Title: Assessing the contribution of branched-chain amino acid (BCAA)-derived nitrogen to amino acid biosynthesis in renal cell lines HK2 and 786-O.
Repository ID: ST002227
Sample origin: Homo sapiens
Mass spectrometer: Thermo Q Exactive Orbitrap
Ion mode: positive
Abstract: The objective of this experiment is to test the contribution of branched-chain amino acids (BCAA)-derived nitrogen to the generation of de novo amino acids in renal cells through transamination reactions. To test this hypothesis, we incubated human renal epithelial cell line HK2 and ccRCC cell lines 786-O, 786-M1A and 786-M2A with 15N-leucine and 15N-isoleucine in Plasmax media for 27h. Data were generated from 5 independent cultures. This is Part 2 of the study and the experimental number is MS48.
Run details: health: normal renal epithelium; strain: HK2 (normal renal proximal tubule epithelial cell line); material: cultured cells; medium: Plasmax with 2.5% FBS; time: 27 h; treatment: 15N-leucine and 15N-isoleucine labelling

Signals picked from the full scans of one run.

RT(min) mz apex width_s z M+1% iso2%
8.88 274.091 2.1e5 19 - - -
8.88 189.123 1.2e5 53 - - -
8.88 414.139 1.1e5 18 - - -
8.88 406.202 1.0e5 8 - - -
8.88 191.127 1.0e5 25 - - -
8.90 275.103 1.1e6 34 - - -
8.90 195.087 8.5e5 40 - - -
8.90 161.092 5.6e5 20 - - -
8.90 233.062 3.2e5 15 - - -
8.90 446.064 2.9e5 23 - - -
8.90 316.283 2.5e5 119 - - -
8.90 234.066 2.3e5 30 - - -
8.90 142.047 1.9e5 15 - - -
8.90 207.158 1.9e5 105 - - -
8.90 331.152 1.8e5 18 - - -
8.90 129.065 1.5e5 11 - - -
8.90 336.309 1.3e5 91 - - -
8.90 120.030 1.2e5 13 - - -
8.90 447.159 1.2e5 5 - - -
8.90 458.021 1.1e5 6 - - -
8.90 112.070 1.1e5 95 - - -
8.90 270.147 1.1e5 37 - - -
8.93 169.985 8.8e5 28 - - -
8.93 213.093 3.8e5 40 - - -
8.93 121.062 2.7e5 19 - - -
8.93 120.102 1.5e5 6 - - -
8.93 127.019 1.5e5 18 - - -
8.93 528.068 1.5e5 6 - - -
8.93 450.059 1.2e5 14 - - -
8.93 116.107 1.1e5 11 - - -
8.93 97.076 1.0e5 23 - - -
8.95 288.252 8.6e5 124 - - -
8.95 381.072 8.6e5 22 1 11 -
8.95 279.158 4.6e5 120 - - -
8.95 212.064 3.2e5 11 - - -
8.95 120.081 1.8e5 11 - - -
8.95 423.181 1.8e5 23 - - -
8.95 401.194 1.6e5 9 - - -
8.97 217.106 6.1e5 134 1 16 -
8.97 194.117 5.1e5 119 - - -
8.97 232.190 3.6e5 71 - - -
8.97 245.079 2.9e5 14 - - -
8.97 310.112 2.7e5 18 - - -
8.97 670.043 1.5e5 11 - - -
8.97 275.257 1.3e5 19 - - -
8.97 254.993 1.2e5 18 - - -
8.97 212.009 1.1e5 20 - - -
8.97 273.017 1.1e5 16 - - -
8.99 214.098 5.0e5 38 - - -
8.99 420.014 3.2e5 19 - - -
8.99 90.091 2.7e5 119 - - -
8.99 506.086 2.5e5 13 - - -
8.99 344.033 2.4e5 109 - - -
8.99 237.910 2.2e5 74 - - -
8.99 218.061 1.4e5 35 - - -
8.99 221.138 1.2e5 14 - - -
8.99 141.091 1.1e5 19 - - -
8.99 333.188 1.1e5 9 - - -
8.99 173.080 1.0e5 22 - - -
8.99 495.108 1.0e5 10 - - -
9.01 350.113 6.4e5 24 - - -
9.01 130.159 4.8e5 117 - - -
9.01 177.069 4.5e5 18 - - -
9.01 359.090 3.9e5 14 - - -
9.01 332.998 3.5e5 108 - - -
9.01 545.028 2.4e5 14 - - -
9.01 237.169 1.2e5 69 - - -
9.01 212.132 1.1e5 11 - - -
9.01 103.086 1.1e5 22 - - -
9.01 168.076 1.0e5 29 - - -
9.01 179.127 1.0e5 18 - - -
9.01 172.109 9.6e4 20 - - -
9.03 398.032 4.5e5 16 - - -
9.03 148.042 3.9e5 19 - - -
9.03 523.046 3.2e5 15 - - -
9.03 189.030 2.1e5 15 - - -
9.03 212.111 1.5e5 21 - - -
9.03 692.023 1.1e5 9 - - -
9.03 129.077 1.1e5 22 - - -
9.05 251.036 8.9e5 13 - - -
9.05 143.048 4.2e5 16 - - -
9.05 484.104 4.0e5 13 - - -
9.05 164.066 1.7e5 20 - - -
9.05 246.021 1.7e5 10 - - -
9.05 126.035 1.6e5 14 - - -
9.05 212.073 1.3e5 15 - - -
9.05 234.038 1.2e5 24 - - -
9.05 147.168 1.2e5 67 - - -
9.05 155.106 1.0e5 25 - - -
9.05 462.145 9.9e4 83 - - -
9.05 209.068 9.7e4 23 - - -
9.07 108.011 3.1e5 18 - - -
9.07 127.021 2.7e5 14 - - -
9.07 320.242 2.2e5 109 - - -
9.07 441.996 2.1e5 22 - - -
9.07 567.009 1.6e5 16 - - -
9.07 351.113 1.5e5 13 - - -
9.07 127.111 1.0e5 14 - - -
9.07 126.028 9.6e4 11 - - -
9.09 106.086 3.7e5 23 - - -
9.09 316.981 2.9e5 27 - - -
9.09 294.999 2.5e5 23 - - -
9.09 350.121 1.8e5 24 - - -
9.09 570.177 1.7e5 16 - - -
9.09 211.012 1.7e5 27 - - -
9.09 212.080 1.6e5 8 - - -
9.09 232.040 1.6e5 32 - - -
9.09 101.107 1.1e5 12 - - -
9.12 212.124 2.2e5 11 - - -
9.12 139.050 1.8e5 9 - - -
9.12 183.101 9.7e4 18 - - -
9.14 146.165 1.3e6 18 - - -
9.14 111.116 1.3e6 78 - - -
9.14 233.914 1.1e6 72 1 8 84
9.14 90.055 8.7e5 4 - - -
9.14 98.984 6.5e5 13 - - -
9.14 180.044 2.6e5 99 - - -
9.14 463.977 2.3e5 22 - - -
9.14 212.061 2.3e5 27 - - -
9.14 322.153 2.2e5 49 - - -
9.14 364.341 1.4e5 27 - - -
9.14 209.978 1.3e5 12 - - -
9.14 112.050 1.1e5 97 - - -
9.14 196.063 1.0e5 9 - - -
9.14 226.106 9.8e4 8 - - -
9.14 225.122 9.5e4 18 - - -
9.14 612.180 9.3e4 13 - - -
9.16 236.112 2.0e5 108 - - -
9.16 202.180 1.7e5 85 - - -
9.16 155.117 1.2e5 13 - - -
9.16 588.991 1.1e5 18 - - -
9.18 86.060 1.1e6 34 - - -
9.18 156.138 3.7e5 122 - - -
9.18 217.069 2.1e5 37 - - -
9.18 112.087 1.1e5 10 - - -
9.20 343.152 4.8e5 11 - - -
9.20 89.071 1.6e5 118 - - -
9.20 101.115 1.6e5 103 - - -
9.20 388.225 1.5e5 119 - - -
9.20 139.050 1.4e5 5 - - -
9.20 112.120 1.4e5 19 - - -
9.20 173.092 1.2e5 10 - - -
9.20 306.253 1.1e5 13 - - -
9.20 111.055 1.1e5 12 - - -
9.20 128.143 9.5e4 74 - - -
9.22 149.023 5.6e5 134 - - -
9.22 346.030 2.3e5 110 - - -
9.22 212.126 2.1e5 5 - - -
9.22 133.062 1.9e5 5 - - -
9.22 244.117 1.6e5 44 - - -
9.22 158.173 1.2e5 22 - - -
9.22 168.123 1.2e5 28 - - -
9.22 170.096 9.9e4 12 - - -
9.24 88.075 7.0e5 11 - - -
9.24 335.093 6.3e5 18 - - -
9.24 128.953 3.0e5 14 - - -
9.24 220.181 2.0e5 22 - - -
9.24 215.069 1.9e5 5 - - -
9.24 129.138 1.8e5 79 - - -
9.24 252.077 1.7e5 6 - - -
9.24 408.367 1.5e5 18 - - -
9.24 129.127 1.2e5 5 - - -
9.24 260.171 1.2e5 9 - - -
9.24 420.048 9.7e4 6 - - -
9.26 114.055 4.6e5 13 - - -
9.26 99.055 2.4e5 127 - - -
9.28 90.058 3.2e5 8 - - -
9.28 376.268 2.9e5 15 - - -
9.28 88.112 2.2e5 117 - - -
9.30 157.169 9.8e5 130 - - -
9.30 416.054 6.0e5 8 - - -
9.30 90.052 4.3e5 13 - - -
9.30 230.095 4.1e5 8 - - -
9.30 222.169 3.1e5 4 - - -
9.33 172.115 1.0e6 123 - - -
9.33 114.127 9.5e5 23 - - -
9.33 131.081 9.1e5 19 - - -
9.33 98.984 8.3e5 9 - - -
9.33 157.073 6.9e5 6 - - -
9.33 236.149 6.6e5 20 - - -
9.33 111.074 5.3e5 9 - - -
9.33 95.060 1.6e5 15 - - -
9.35 418.051 5.3e5 10 - - -
9.35 328.185 5.3e5 11 - - -
9.35 142.159 5.0e5 126 - - -
9.35 87.078 4.8e5 11 - - -
9.35 90.046 2.1e5 18 - - -
9.35 90.063 1.9e5 11 - - -
9.39 188.175 5.5e5 52 - - -
9.41 365.145 3.2e5 13 - - -
9.43 149.117 6.5e5 131 - - -
9.45 416.196 1.3e6 10 - - -
9.45 115.069 3.1e5 10 - - -
9.49 264.142 7.4e5 11 - - -
9.49 496.215 4.2e5 9 - - -
9.54 258.070 1.3e6 16 - - -
9.54 115.050 7.4e5 12 - - -
9.54 91.988 2.5e5 26 - - -
9.56 98.983 5.3e5 14 - - -
9.56 673.298 3.9e5 10 - - -
